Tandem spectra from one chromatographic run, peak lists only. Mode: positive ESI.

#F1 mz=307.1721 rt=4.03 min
185.1360 100
186.1394 6
307.1727 89

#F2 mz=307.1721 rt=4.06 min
185.1359 100
186.1393 8
307.1725 79

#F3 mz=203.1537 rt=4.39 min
161.0959 1
175.0748 1
175.1111 1
185.0957 1
189.0779 2
203.1536 100

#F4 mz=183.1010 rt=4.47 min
74.0960 6
95.0483 2
95.0849 5
99.0436 3
100.1116 2
101.1149 2
105.0694 5
109.0643 15
113.0588 2
119.0851 2
123.0436 5
123.0799 29
127.0384 2
133.0645 2
137.0592 3
137.0955 4
141.0542 2
141.0907 3
147.0804 1
151.0386 2
151.0749 13
155.0702 3
155.0845 3
155.1060 3
165.0544 2
165.0904 11
169.0855 3
183.1024 100

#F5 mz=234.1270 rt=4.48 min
216.1742 1
222.0459 1
234.1276 100

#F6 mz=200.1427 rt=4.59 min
199.1312 1
200.0600 20
200.1065 15
200.1429 100

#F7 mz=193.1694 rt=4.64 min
192.0804 5
193.0522 8
193.0735 17
193.0886 56
193.1355 3
193.1693 100

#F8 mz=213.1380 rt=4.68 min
107.0850 1
111.0802 1
121.0639 1
135.0802 1
139.0383 1
139.0749 1
149.1322 1
153.0544 1
153.0906 2
157.0642 1
167.1059 1
171.0790 1
175.0958 1
177.0906 1
181.0856 2
185.0588 2
185.0949 1
195.1021 2
195.1371 1
213.1380 100

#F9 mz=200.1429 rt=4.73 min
199.0511 1
199.1213 1
200.0609 29
200.1065 10
200.1428 100

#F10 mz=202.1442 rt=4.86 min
170.1178 52
174.0916 70
178.0735 100
184.0759 58

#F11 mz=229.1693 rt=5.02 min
201.0542 1
201.0903 1
211.0735 1
229.1695 100

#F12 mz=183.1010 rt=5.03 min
95.0487 3
95.0850 4
99.0436 10
105.0694 3
109.0643 6
109.1008 2
113.0592 2
119.0853 3
123.0435 6
123.0800 20
125.0594 2
127.0380 1
127.0750 3
137.0594 5
137.0957 8
141.0542 3
141.0905 12
147.0800 2
151.0385 5
151.0749 11
155.0486 3
155.0695 3
155.0850 5
155.1062 7
165.0554 3
165.0694 2
165.0905 25
183.1019 100

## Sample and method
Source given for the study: environmental samples
MS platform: LTQ Orbitrap Elite
Sample: setting: coastal air; site: Imperial Beach; method: LC-MS/MS positive mode, LTQ Orbitrap Elite; material: aerosol; latitude and longitude as deposited: 32.58 N, 117.13 W
Dataset: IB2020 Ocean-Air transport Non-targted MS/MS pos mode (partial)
